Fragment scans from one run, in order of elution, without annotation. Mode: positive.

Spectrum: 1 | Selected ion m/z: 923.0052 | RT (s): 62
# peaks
175.993 ... 62,
229.923 ... 146,
236.959 ... 103,
248.925 ... 51,
299.928 ... 64,
319.930 ... 66,
321.935 ... 221,
339.941 ... 120,
341.939 ... 144,
342.921 ... 94,
391.918 ... 73,
411.969 ... 54,
413.929 ... 101,
433.938 ... 143,
451.953 ... 131,
453.955 ... 452,
454.963 ... 49,
523.953 ... 71,
525.943 ... 58,
543.968 ... 68,
545.950 ... 214,
563.983 ... 92,
565.955 ... 490,
566.948 ... 94,
630.418 ... 75,
657.961 ... 178,
677.973 ... 645,
678.981 ... 186,
679.979 ... 83,
789.993 ... 823,
791.007 ... 206,
791.991 ... 176,
807.999 ... 99,
912.853 ... 83,
921.283 ... 90,
923.014 ... 1000

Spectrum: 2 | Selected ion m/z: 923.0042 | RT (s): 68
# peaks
175.988 ... 69,
245.939 ... 51,
247.939 ... 51,
250.907 ... 77,
259.942 ... 60,
268.926 ... 60,
299.932 ... 51,
319.930 ... 190,
320.922 ... 65,
321.932 ... 327,
339.935 ... 119,
340.920 ... 77,
342.918 ... 86,
344.933 ... 64,
413.948 ... 75,
431.953 ... 81,
433.939 ... 108,
451.949 ... 64,
453.948 ... 170,
454.923 ... 93,
543.958 ... 73,
545.948 ... 165,
563.968 ... 60,
565.963 ... 637,
566.940 ... 83,
620.644 ... 56,
655.973 ... 77,
657.972 ... 88,
675.976 ... 69,
677.971 ... 530,
678.974 ... 133,
789.988 ... 1000,
790.994 ... 106,
791.990 ... 51,
808.016 ... 66,
923.008 ... 874

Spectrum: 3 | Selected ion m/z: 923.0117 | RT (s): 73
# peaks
238.951 ... 73,
247.923 ... 55,
249.933 ... 54,
250.915 ... 147,
265.944 ... 54,
299.922 ... 58,
319.932 ... 144,
321.933 ... 313,
339.940 ... 97,
341.937 ... 109,
342.347 ... 57,
342.912 ... 100,
361.935 ... 80,
413.925 ... 65,
431.937 ... 158,
432.933 ... 62,
433.942 ... 173,
451.948 ... 156,
452.942 ... 71,
453.944 ... 119,
454.944 ... 59,
462.987 ... 54,
523.949 ... 77,
543.955 ... 205,
545.953 ... 196,
563.965 ... 100,
565.956 ... 467,
566.960 ... 59,
602.498 ... 57,
657.971 ... 135,
677.968 ... 784,
678.963 ... 92,
679.981 ... 58,
789.987 ... 772,
790.981 ... 131,
923.008 ... 1000

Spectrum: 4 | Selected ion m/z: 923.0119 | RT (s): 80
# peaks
236.968 ... 60,
247.939 ... 53,
250.915 ... 70,
256.974 ... 60,
299.926 ... 57,
317.941 ... 71,
319.936 ... 104,
321.933 ... 199,
339.946 ... 78,
341.944 ... 108,
342.915 ... 67,
431.943 ... 52,
433.944 ... 140,
451.946 ... 112,
453.945 ... 177,
454.945 ... 75,
474.937 ... 63,
525.949 ... 57,
543.974 ... 50,
545.954 ... 95,
563.975 ... 109,
564.959 ... 63,
565.961 ... 317,
566.964 ... 78,
655.963 ... 84,
657.980 ... 128,
658.976 ... 64,
675.984 ... 64,
677.975 ... 574,
678.975 ... 111,
769.974 ... 80,
789.991 ... 1000,
790.996 ... 106,
791.988 ... 61,
878.360 ... 66,
923.018 ... 817

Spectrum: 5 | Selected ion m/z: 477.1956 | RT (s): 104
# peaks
169.137 ... 51,
215.088 ... 81,
237.115 ... 77,
271.146 ... 83,
281.061 ... 115,
293.896 ... 63,
308.846 ... 97,
326.008 ... 79,
339.754 ... 79,
342.866 ... 57,
343.194 ... 89,
356.874 ... 73,
363.356 ... 93,
364.115 ... 77,
376.193 ... 51,
378.128 ... 160,
380.128 ... 67,
380.355 ... 79,
385.135 ... 71,
389.837 ... 77,
392.814 ... 51,
396.819 ... 55,
402.294 ... 77,
406.158 ... 81,
419.191 ... 87,
430.147 ... 83,
440.828 ... 77,
441.190 ... 79,
444.826 ... 89,
475.326 ... 1000

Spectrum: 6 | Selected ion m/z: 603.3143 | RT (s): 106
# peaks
147.075 ... 46,
169.134 ... 98,
197.122 ... 109,
217.131 ... 58,
233.128 ... 87,
244.133 ... 1000,
245.133 ... 143,
261.129 ... 78,
270.129 ... 71,
293.113 ... 92,
326.178 ... 134,
330.130 ... 87,
332.212 ... 78,
342.175 ... 48,
343.190 ... 49,
360.209 ... 44,
379.349 ... 73,
390.157 ... 75,
407.196 ... 75,
408.188 ... 53,
425.775 ... 59,
437.982 ... 65,
441.431 ... 68,
460.230 ... 66,
486.706 ... 65,
487.229 ... 48,
504.233 ... 148,
517.440 ... 65,
542.220 ... 76,
560.314 ... 70,
562.867 ... 66,
563.751 ... 46,
567.350 ... 98,
587.240 ... 65,
603.318 ... 289

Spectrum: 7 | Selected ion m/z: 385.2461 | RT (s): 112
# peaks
127.080 ... 266,
145.048 ... 50,
155.078 ... 582,
156.079 ... 63,
171.111 ... 73,
202.107 ... 131,
215.138 ... 1000,
216.146 ... 141,
217.130 ... 46,
226.135 ... 41,
252.116 ... 104,
255.135 ... 67,
257.095 ... 55,
261.122 ... 64,
267.104 ... 46,
269.124 ... 47,
272.165 ... 538,
284.180 ... 73,
284.685 ... 101,
285.179 ... 197,
286.854 ... 49,
294.677 ... 52,
301.096 ... 61,
303.129 ... 76,
305.988 ... 64,
313.121 ... 79,
321.131 ... 46,
322.130 ... 61,
324.220 ... 53,
329.891 ... 69,
344.144 ... 67,
346.907 ... 66,
348.083 ... 46,
350.121 ... 56,
374.161 ... 61,
376.146 ... 44

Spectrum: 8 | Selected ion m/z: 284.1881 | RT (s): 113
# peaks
123.111 ... 90,
143.093 ... 81,
145.046 ... 323,
146.044 ... 70,
156.095 ... 80,
171.077 ... 52,
184.129 ... 47,
190.036 ... 54,
202.110 ... 1000,
203.110 ... 79,
208.064 ... 58,
211.095 ... 43,
216.115 ... 48,
228.130 ... 123,
231.117 ... 44,
234.958 ... 58,
243.152 ... 202,
245.153 ... 66,
269.920 ... 97,
280.149 ... 44,
284.185 ... 87

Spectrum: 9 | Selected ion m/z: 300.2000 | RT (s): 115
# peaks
123.113 ... 191,
124.113 ... 68,
128.103 ... 125,
136.078 ... 63,
143.087 ... 157,
145.046 ... 345,
147.047 ... 66,
159.082 ... 159,
174.046 ... 56,
185.094 ... 81,
193.142 ... 318,
202.109 ... 1000,
203.119 ... 110,
208.052 ... 52,
212.080 ... 56,
213.916 ... 76,
214.074 ... 80,
216.127 ... 191,
218.122 ... 71,
228.126 ... 47,
230.100 ... 59,
235.126 ... 68,
242.149 ... 71,
246.142 ... 81,
254.093 ... 76,
283.105 ... 86,
284.184 ... 61,
288.127 ... 56,
297.704 ... 69

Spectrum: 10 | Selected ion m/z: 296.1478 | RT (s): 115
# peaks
122.068 ... 48,
123.112 ... 314,
128.103 ... 154,
140.912 ... 83,
143.090 ... 329,
145.047 ... 268,
152.068 ... 86,
159.069 ... 106,
176.086 ... 63,
184.160 ... 63,
187.103 ... 90,
193.137 ... 56,
196.007 ... 52,
196.130 ... 88,
202.109 ... 1000,
203.115 ... 50,
211.143 ... 45,
216.123 ... 390,
217.107 ... 74,
227.140 ... 93,
228.130 ... 45,
242.132 ... 72,
245.145 ... 92,
246.079 ... 81,
250.930 ... 57,
268.097 ... 66,
271.099 ... 56,
278.903 ... 57,
284.190 ... 158,
293.201 ... 68,
294.093 ... 54

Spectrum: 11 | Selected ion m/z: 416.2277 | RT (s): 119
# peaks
120.073 ... 65,
127.084 ... 308,
155.081 ... 1000,
156.085 ... 57,
190.124 ... 42,
202.108 ... 86,
211.146 ... 53,
216.122 ... 53,
217.138 ... 47,
240.137 ... 61,
263.143 ... 75,
273.132 ... 41,
274.154 ... 57,
302.151 ... 140,
304.076 ... 47,
305.665 ... 46,
308.149 ... 41,
309.157 ... 55,
314.859 ... 47,
319.094 ... 44,
324.135 ... 62,
331.099 ... 44,
334.142 ... 58,
346.106 ... 43,
362.155 ... 44,
364.203 ... 42,
368.907 ... 57,
373.131 ... 51,
377.118 ... 49,
384.682 ... 47

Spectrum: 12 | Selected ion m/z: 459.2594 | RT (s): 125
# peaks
123.109 ... 61,
143.093 ... 73,
169.131 ... 603,
195.112 ... 164,
197.131 ... 120,
202.106 ... 161,
245.125 ... 120,
258.099 ... 56,
263.140 ... 936,
264.146 ... 264,
275.097 ... 58,
297.147 ... 58,
301.086 ... 47,
304.147 ... 106,
306.691 ... 58,
321.142 ... 49,
322.141 ... 61,
325.155 ... 77,
329.887 ... 94,
337.139 ... 80,
346.156 ... 53,
353.749 ... 62,
359.672 ... 62,
359.923 ... 56,
360.192 ... 1000,
360.313 ... 71,
361.195 ... 323,
362.197 ... 97,
376.190 ... 58,
393.113 ... 62,
395.674 ... 61,
397.349 ... 62,
400.142 ... 56,
413.184 ... 61,
430.192 ... 58,
443.167 ... 47

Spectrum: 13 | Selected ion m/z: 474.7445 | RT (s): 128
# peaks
169.130 ... 151,
217.130 ... 174,
229.153 ... 791,
230.156 ... 183,
245.133 ... 245,
263.137 ... 140,
285.179 ... 107,
296.175 ... 105,
330.125 ... 158,
331.081 ... 98,
339.849 ... 116,
363.126 ... 105,
376.221 ... 180,
376.682 ... 702,
377.190 ... 205,
378.878 ... 109,
379.205 ... 98,
390.736 ... 100,
394.863 ... 107,
395.148 ... 125,
419.806 ... 96,
420.708 ... 109,
425.211 ... 1000,
425.717 ... 668,
426.208 ... 107,
426.724 ... 116,
429.706 ... 94,
430.194 ... 105,
456.273 ... 102,
463.222 ... 105,
472.723 ... 158

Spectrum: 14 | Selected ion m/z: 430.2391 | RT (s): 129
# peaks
143.091 ... 89,
159.056 ... 79,
216.131 ... 79,
243.146 ... 66,
260.144 ... 64,
278.158 ... 104,
284.684 ... 81,
285.181 ... 199,
287.157 ... 157,
293.070 ... 66,
296.162 ... 85,
307.138 ... 79,
310.159 ... 236,
310.660 ... 126,
311.167 ... 83,
316.145 ... 242,
317.143 ... 86,
330.143 ... 83,
342.142 ... 97,
357.663 ... 101,
365.683 ... 66,
366.185 ... 66,
371.661 ... 162,
380.165 ... 100,
380.665 ... 1000,
381.169 ... 527,
381.667 ... 184,
382.653 ... 152,
383.198 ... 138,
407.209 ... 195,
423.197 ... 86,
424.193 ... 73

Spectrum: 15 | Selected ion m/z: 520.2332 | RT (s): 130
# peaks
329.148 ... 107,
349.143 ... 94,
360.179 ... 88,
372.687 ... 86,
382.184 ... 221,
391.178 ... 104,
391.682 ... 367,
392.182 ... 101,
394.195 ... 465,
394.697 ... 193,
419.179 ... 99,
425.209 ... 215,
430.183 ... 254,
438.696 ... 137,
439.186 ... 96,
440.722 ... 86,
449.184 ... 163,
454.218 ... 89,
456.927 ... 86,
459.182 ... 179,
460.682 ... 101,
462.709 ... 89,
463.213 ... 208,
463.715 ... 111,
464.221 ... 143,
468.681 ... 89,
475.726 ... 1000,
476.230 ... 883,
476.722 ... 254,
477.726 ... 88,
489.717 ... 89,
511.721 ... 834,
512.223 ... 542,
512.718 ... 184,
516.269 ... 106,
520.233 ... 351

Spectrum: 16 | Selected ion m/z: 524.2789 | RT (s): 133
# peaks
169.133 ... 316,
194.117 ... 73,
253.078 ... 86,
283.943 ... 76,
284.120 ... 71,
352.874 ... 71,
369.654 ... 83,
376.677 ... 98,
377.186 ... 93,
378.928 ... 117,
417.211 ... 129,
422.134 ... 118,
425.205 ... 86,
425.717 ... 110,
426.228 ... 173,
426.728 ... 195,
430.192 ... 88,
441.221 ... 129,
448.424 ... 88,
451.493 ... 140,
456.278 ... 74,
457.206 ... 86,
470.179 ... 85,
472.196 ... 73,
474.753 ... 1000,
475.252 ... 472,
475.746 ... 382,
477.224 ... 78,
480.260 ... 179,
481.252 ... 88,
483.090 ... 90,
494.912 ... 74,
508.226 ... 120,
521.240 ... 81,
522.237 ... 78,
524.280 ... 76

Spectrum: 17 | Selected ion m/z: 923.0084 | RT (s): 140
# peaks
247.929 ... 135,
248.925 ... 78,
256.964 ... 78,
287.995 ... 81,
299.928 ... 155,
319.934 ... 71,
321.929 ... 341,
339.927 ... 74,
341.931 ... 155,
342.915 ... 76,
348.977 ... 69,
411.941 ... 67,
413.920 ... 71,
431.947 ... 108,
433.947 ... 275,
451.956 ... 194,
453.953 ... 366,
454.957 ... 145,
523.954 ... 91,
543.974 ... 93,
545.959 ... 194,
563.971 ... 99,
565.958 ... 485,
566.965 ... 111,
627.992 ... 71,
655.965 ... 170,
657.969 ... 150,
675.982 ... 89,
677.976 ... 907,
678.981 ... 158,
769.991 ... 78,
789.992 ... 873,
790.996 ... 194,
808.024 ... 67,
919.468 ... 69,
923.014 ... 1000

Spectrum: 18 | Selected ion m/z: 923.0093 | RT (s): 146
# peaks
175.990 ... 79,
248.917 ... 47,
256.967 ... 48,
319.943 ... 91,
320.907 ... 67,
321.931 ... 220,
326.982 ... 39,
330.965 ... 57,
341.940 ... 79,
342.927 ... 75,
383.936 ... 44,
413.923 ... 49,
431.941 ... 101,
433.935 ... 95,
441.995 ... 48,
451.953 ... 84,
453.949 ... 106,
454.939 ... 106,
473.962 ... 75,
515.988 ... 39,
545.955 ... 58,
553.981 ... 48,
563.966 ... 57,
565.961 ... 440,
566.965 ... 73,
567.976 ... 53,
608.712 ... 51,
655.970 ... 70,
657.969 ... 88,
675.981 ... 86,
677.978 ... 493,
678.979 ... 65,
789.990 ... 790,
790.988 ... 129,
791.974 ... 74,
923.011 ... 1000

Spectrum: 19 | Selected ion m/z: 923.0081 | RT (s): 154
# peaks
229.922 ... 72,
250.909 ... 64,
259.943 ... 92,
277.931 ... 72,
299.928 ... 64,
319.935 ... 116,
321.935 ... 146,
322.930 ... 69,
339.938 ... 107,
341.938 ... 73,
342.926 ... 70,
391.940 ... 69,
431.956 ... 106,
433.949 ... 113,
434.949 ... 79,
451.955 ... 149,
453.957 ... 153,
471.293 ... 67,
474.936 ... 79,
504.255 ... 210,
510.278 ... 233,
522.265 ... 82,
523.983 ... 67,
543.962 ... 67,
545.958 ... 187,
563.972 ... 76,
565.967 ... 238,
566.937 ... 79,
635.962 ... 76,
675.997 ... 96,
677.988 ... 705,
678.980 ... 66,
755.927 ... 72,
789.994 ... 1000,
790.994 ... 119,
923.017 ... 820

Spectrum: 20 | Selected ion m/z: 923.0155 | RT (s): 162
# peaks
250.911 ... 75,
321.930 ... 176,
329.980 ... 43,
339.935 ... 77,
341.937 ... 152,
362.913 ... 44,
411.947 ... 90,
431.801 ... 68,
431.948 ... 114,
432.945 ... 56,
433.940 ... 242,
451.971 ... 92,
453.946 ... 215,
454.945 ... 101,
462.997 ... 84,
543.955 ... 130,
545.951 ... 145,
563.975 ... 46,
565.960 ... 483,
566.959 ... 99,
570.984 ... 85,
655.985 ... 51,
657.968 ... 130,
675.978 ... 51,
677.979 ... 686,
678.983 ... 131,
769.982 ... 70,
789.986 ... 1000,
790.998 ... 149,
807.998 ... 55,
903.087 ... 72,
923.005 ... 942

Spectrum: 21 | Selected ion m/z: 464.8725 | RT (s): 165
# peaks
219.172 ... 73,
266.173 ... 140,
306.903 ... 42,
322.239 ... 47,
362.268 ... 577,
363.269 ... 241,
367.830 ... 44,
386.083 ... 46,
388.291 ... 59,
412.294 ... 88,
462.355 ... 1000,
463.359 ... 318

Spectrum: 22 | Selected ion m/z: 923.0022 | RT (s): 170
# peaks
236.969 ... 64,
237.964 ... 62,
250.915 ... 123,
319.933 ... 167,
320.928 ... 66,
321.932 ... 267,
328.974 ... 81,
341.932 ... 181,
350.969 ... 62,
360.992 ... 84,
411.957 ... 64,
431.936 ... 90,
433.940 ... 337,
451.963 ... 90,
453.953 ... 295,
483.950 ... 99,
523.950 ... 86,
525.959 ... 84,
543.972 ... 141,
545.957 ... 302,
564.965 ... 66,
565.963 ... 469,
566.940 ... 112,
636.021 ... 73,
655.966 ... 95,
657.971 ... 227,
675.963 ... 194,
677.976 ... 747,
678.988 ... 99,
679.986 ... 55,
789.990 ... 848,
790.984 ... 187,
808.007 ... 71,
921.316 ... 73,
923.013 ... 1000

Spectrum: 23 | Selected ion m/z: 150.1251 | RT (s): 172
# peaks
120.082 ... 38,
134.094 ... 144,
135.099 ... 580,
136.106 ... 58,
150.126 ... 1000

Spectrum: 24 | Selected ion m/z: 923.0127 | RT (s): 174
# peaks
229.920 ... 82,
247.936 ... 66,
248.928 ... 79,
256.969 ... 75,
266.922 ... 91,
321.937 ... 204,
339.934 ... 130,
341.936 ... 107,
362.935 ... 73,
411.966 ... 77,
431.927 ... 154,
433.936 ... 104,
451.950 ... 48,
453.949 ... 207,
454.944 ... 54,
487.254 ... 79,
524.963 ... 75,
543.973 ... 141,
545.949 ... 189,
563.958 ... 80,
565.959 ... 378,
566.957 ... 80,
655.982 ... 86,
657.963 ... 157,
677.974 ... 588,
678.984 ... 127,
679.967 ... 73,
789.992 ... 650,
790.995 ... 120,
923.015 ... 1000

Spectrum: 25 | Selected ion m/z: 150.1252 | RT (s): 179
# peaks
134.089 ... 37,
135.101 ... 532,
150.125 ... 1000

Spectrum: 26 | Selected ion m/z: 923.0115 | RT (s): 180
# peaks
247.935 ... 128,
249.933 ... 108,
250.914 ... 206,
256.966 ... 110,
259.934 ... 80,
268.914 ... 144,
319.939 ... 152,
321.931 ... 303,
339.936 ... 103,
340.938 ... 75,
341.930 ... 159,
342.917 ... 82,
431.943 ... 182,
433.947 ... 157,
438.188 ... 141,
451.941 ... 149,
453.955 ... 265,
545.946 ... 234,
565.962 ... 601,
566.980 ... 131,
592.036 ... 90,
628.000 ... 100,
655.975 ... 82,
657.972 ... 182,
675.971 ... 77,
677.976 ... 1000,
678.973 ... 208,
698.955 ... 175,
769.976 ... 93,
789.991 ... 905,
791.001 ... 265,
808.000 ... 239,
847.036 ... 103,
923.010 ... 974

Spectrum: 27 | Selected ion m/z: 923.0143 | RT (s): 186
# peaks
250.916 ... 144,
299.929 ... 105,
319.931 ... 136,
321.934 ... 342,
328.973 ... 149,
339.942 ... 123,
341.933 ... 180,
342.928 ... 118,
350.960 ... 98,
362.931 ... 123,
389.943 ... 67,
431.945 ... 273,
433.942 ... 129,
451.960 ... 69,
453.968 ... 98,
454.938 ... 242,
525.957 ... 139,
543.971 ... 108,
545.971 ... 64,
563.968 ... 105,
565.969 ... 316,
566.966 ... 126,
655.973 ... 85,
657.967 ... 121,
675.970 ... 116,
677.972 ... 722,
678.961 ... 116,
789.988 ... 874,
790.978 ... 175,
923.011 ... 1000

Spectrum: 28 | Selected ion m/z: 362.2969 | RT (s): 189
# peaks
123.113 ... 78,
140.142 ... 136,
145.048 ... 56,
202.126 ... 53,
234.187 ... 78,
245.116 ... 45,
283.267 ... 709,
284.270 ... 173,
292.896 ... 69,
299.904 ... 91,
301.174 ... 58,
302.199 ... 293,
303.203 ... 75,
303.374 ... 69,
312.257 ... 135,
317.143 ... 195,
335.159 ... 535,
336.156 ... 82,
338.903 ... 45,
340.327 ... 1000,
341.324 ... 305,
353.171 ... 280,
354.173 ... 164,
359.247 ... 76

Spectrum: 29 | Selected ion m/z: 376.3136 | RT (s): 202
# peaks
184.136 ... 60,
202.103 ... 60,
302.200 ... 133,
303.204 ... 66,
311.296 ... 682,
312.301 ... 143,
324.227 ... 50,
326.283 ... 44,
337.216 ... 51,
355.219 ... 46,
368.357 ... 1000,
369.361 ... 196,
370.157 ... 45,
370.369 ... 50,
376.313 ... 57

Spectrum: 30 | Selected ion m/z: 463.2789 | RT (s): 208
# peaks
366.342 ... 278,
374.226 ... 422,
381.151 ... 422,
392.223 ... 344,
419.196 ... 544,
460.322 ... 1000,
461.179 ... 322,
461.334 ... 522

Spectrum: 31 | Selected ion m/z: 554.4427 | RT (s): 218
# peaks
123.110 ... 240,
283.263 ... 291,
284.264 ... 133,
314.097 ... 54,
340.320 ... 1000,
341.322 ... 343,
366.332 ... 86,
379.958 ... 88,
389.296 ... 94,
473.372 ... 81,
551.356 ... 430,
552.362 ... 261,
554.439 ... 137

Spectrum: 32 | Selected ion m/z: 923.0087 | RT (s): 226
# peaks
291.947 ... 103,
321.930 ... 295,
339.943 ... 113,
341.944 ... 113,
342.925 ... 89,
411.942 ... 84,
413.931 ... 65,
433.935 ... 192,
451.954 ... 185,
453.949 ... 74,
454.938 ... 86,
474.959 ... 65,
523.960 ... 127,
543.957 ... 82,
545.954 ... 132,
563.967 ... 82,
565.959 ... 415,
566.961 ... 65,
635.974 ... 91,
655.984 ... 113,
657.987 ... 115,
675.995 ... 103,
677.979 ... 1000,
678.978 ... 168,
789.991 ... 904,
790.981 ... 185,
808.000 ... 149,
923.010 ... 949

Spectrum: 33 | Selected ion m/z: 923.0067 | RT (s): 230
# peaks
299.934 ... 78,
319.949 ... 175,
320.907 ... 119,
321.927 ... 241,
340.942 ... 128,
342.923 ... 138,
362.916 ... 122,
370.982 ... 103,
411.918 ... 112,
431.950 ... 216,
433.954 ... 166,
434.947 ... 128,
451.960 ... 141,
453.956 ... 378,
454.946 ... 134,
472.948 ... 97,
473.971 ... 119,
543.950 ... 141,
545.966 ... 106,
565.971 ... 250,
566.961 ... 209,
657.986 ... 166,
675.975 ... 81,
677.985 ... 744,
678.961 ... 166,
754.312 ... 134,
789.995 ... 1000,
790.978 ... 138,
807.989 ... 87,
923.013 ... 991

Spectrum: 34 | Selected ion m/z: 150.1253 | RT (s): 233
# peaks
134.094 ... 100,
135.101 ... 685,
136.103 ... 91,
150.126 ... 1000

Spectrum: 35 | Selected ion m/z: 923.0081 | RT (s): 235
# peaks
248.914 ... 104,
250.921 ... 107,
299.930 ... 243,
319.930 ... 183,
321.932 ... 337,
341.944 ... 136,
431.942 ... 95,
433.943 ... 199,
451.937 ... 123,
452.934 ... 107,
453.950 ... 246,
473.958 ... 107,
543.951 ... 145,
545.952 ... 158,
563.976 ... 123,
565.958 ... 366,
636.966 ... 139,
657.968 ... 136,
676.004 ... 129,
677.973 ... 801,
678.973 ... 132,
698.689 ... 132,
789.988 ... 801,
790.987 ... 252,
923.006 ... 1000

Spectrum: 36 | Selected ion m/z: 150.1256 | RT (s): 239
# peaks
134.094 ... 106,
135.100 ... 585,
136.103 ... 41,
150.126 ... 1000

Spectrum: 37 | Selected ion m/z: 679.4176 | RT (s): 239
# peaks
150.127 ... 121,
151.126 ... 45,
323.188 ... 26,
677.424 ... 177,
679.417 ... 1000

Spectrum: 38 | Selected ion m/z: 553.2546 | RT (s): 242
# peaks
273.151 ... 30,
419.189 ... 50,
420.190 ... 83,
550.631 ... 33,
551.300 ... 71,
553.254 ... 1000

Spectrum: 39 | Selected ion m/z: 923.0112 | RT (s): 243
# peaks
246.936 ... 123,
250.912 ... 189,
277.924 ... 175,
299.927 ... 193,
319.928 ... 118,
320.922 ... 259,
321.929 ... 448,
342.919 ... 288,
413.940 ... 236,
431.939 ... 302,
433.947 ... 457,
451.942 ... 212,
453.953 ... 457,
543.966 ... 278,
545.958 ... 179,
565.964 ... 811,
657.977 ... 212,
675.972 ... 118,
677.979 ... 599,
678.955 ... 264,
769.976 ... 123,
789.983 ... 929,
790.990 ... 160,
808.000 ... 193,
923.014 ... 1000

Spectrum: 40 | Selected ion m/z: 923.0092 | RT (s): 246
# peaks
245.922 ... 60,
299.930 ... 100,
320.912 ... 64,
321.924 ... 178,
327.990 ... 93,
339.937 ... 100,
341.925 ... 116,
342.926 ... 71,
359.966 ... 58,
431.951 ... 139,
433.945 ... 145,
453.951 ... 226,
454.946 ... 87,
535.305 ... 62,
543.960 ... 87,
545.949 ... 151,
563.957 ... 56,
565.959 ... 241,
566.965 ... 77,
586.974 ... 60,
655.979 ... 52,
657.974 ... 143,
677.977 ... 720,
678.981 ... 108,
789.991 ... 745,
790.996 ... 122,
905.526 ... 89,
923.008 ... 1000

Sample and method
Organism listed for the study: Multiple
Mass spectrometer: micrOTOF-Q II
Preparation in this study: Ethyl acetate extracts of isolate cultures; LC-MS on micrOTOF-Q II.
Treatment: root exudate added
Strain: isolate 205
Extract: ethyl acetate
